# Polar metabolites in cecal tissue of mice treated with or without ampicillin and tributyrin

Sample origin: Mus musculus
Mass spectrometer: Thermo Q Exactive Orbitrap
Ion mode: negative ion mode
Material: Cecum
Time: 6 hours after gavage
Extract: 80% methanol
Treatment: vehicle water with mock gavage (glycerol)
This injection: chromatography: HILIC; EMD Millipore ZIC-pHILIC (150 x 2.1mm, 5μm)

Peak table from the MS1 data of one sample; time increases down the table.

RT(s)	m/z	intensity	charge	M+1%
4	131.036	1.8e5	-	-
10	112.052	4.0e5	-	-
10	72.989	2.3e5	-	-
12	60.977	1.6e5	-	-
14	91.030	3.6e5	-	-
14	66.010	2.1e5	-	-
14	80.025	5.3e4	-	-
16	61.009	1.3e5	-	-
22	72.993	2.1e5	-	-
24	72.993	1.7e5	-	-
28	61.008	1.7e5	-	-
28	60.978	7.1e4	-	-
32	121.052	5.1e5	-	-
32	68.014	4.6e5	-	-
32	66.010	4.6e5	-	-
32	133.052	4.3e5	-	-
32	120.057	4.3e5	-	-
32	65.998	4.0e5	-	-
32	130.041	3.6e5	-	-
32	131.036	3.2e5	-	-
32	118.041	3.1e5	-	-
32	136.052	3.1e5	-	-
32	159.068	2.8e5	-	-
32	157.052	2.7e5	-	-
32	147.068	2.7e5	-	-
32	148.052	2.7e5	-	-
32	122.036	2.6e5	-	-
32	171.068	2.4e5	-	-
32	95.025	2.4e5	-	-
32	163.063	2.4e5	-	-
32	150.067	2.3e5	-	-
32	72.997	2.2e5	-	-
32	124.052	2.2e5	-	-
32	105.046	2.2e5	-	-
32	186.078	2.2e5	-	-
32	81.046	2.1e5	-	-
32	108.020	2.0e5	-	-
32	90.010	2.0e5	-	-
32	96.057	1.9e5	-	-
32	108.057	1.8e5	-	-
32	69.009	1.8e5	-	-
32	134.072	1.6e5	-	-
32	104.026	1.5e5	-	-
32	173.083	1.4e5	-	-
32	177.078	1.3e5	-	-
32	144.057	1.3e5	-	-
32	116.025	1.2e5	-	-
32	172.063	1.2e5	-	-
32	175.062	1.1e5	-	-
32	146.072	1.1e5	-	-
32	67.030	1.1e5	-	-
32	94.005	1.1e5	-	-
32	149.047	1.1e5	-	-
32	94.041	1.1e5	-	-
32	213.089	1.1e5	-	-
32	135.068	1.1e5	-	-
32	114.020	1.1e5	-	-
32	93.009	1.0e5	-	-
32	121.041	1.0e5	-	-
32	161.083	9.1e4	-	-
32	98.036	8.9e4	-	-
32	162.067	8.8e4	-	-
32	80.025	8.7e4	-	-
32	190.073	8.5e4	-	-
32	135.031	8.2e4	-	-
32	162.079	8.1e4	-	-
32	189.078	7.9e4	-	-
32	84.020	7.8e4	-	-
32	158.072	6.8e4	-	-
32	158.047	6.7e4	-	-
32	89.015	6.7e4	-	-
32	160.052	6.5e4	-	-
32	164.047	6.5e4	-	-
32	119.061	5.9e4	-	-
32	187.062	5.9e4	-	-
32	97.004	5.8e4	-	-
32	173.047	5.7e4	-	-
32	166.062	5.7e4	-	-
32	200.094	5.7e4	-	-
32	139.051	5.7e4	-	-
32	133.041	5.4e4	-	-
32	119.025	5.4e4	-	-
32	150.031	4.9e4	-	-
32	212.094	4.9e4	-	-
34	112.052	4.1e5	-	-
34	138.031	5.3e4	-	-
38	116.072	6.6e4	-	-
40	61.008	1.4e5	-	-
40	198.078	9.0e4	-	-
42	72.999	1.9e5	-	-
42	117.021	5.8e4	-	-
44	100.986	6.2e4	-	-
46	61.008	1.5e5	-	-
52	73.001	2.0e5	-	-
52	60.977	1.5e5	-	-
54	94.981	2.1e5	-	-
54	60.931	5.0e4	-	-
58	73.003	2.1e5	-	-
58	61.008	1.6e5	-	-
60	122.036	1.1e5	-	-
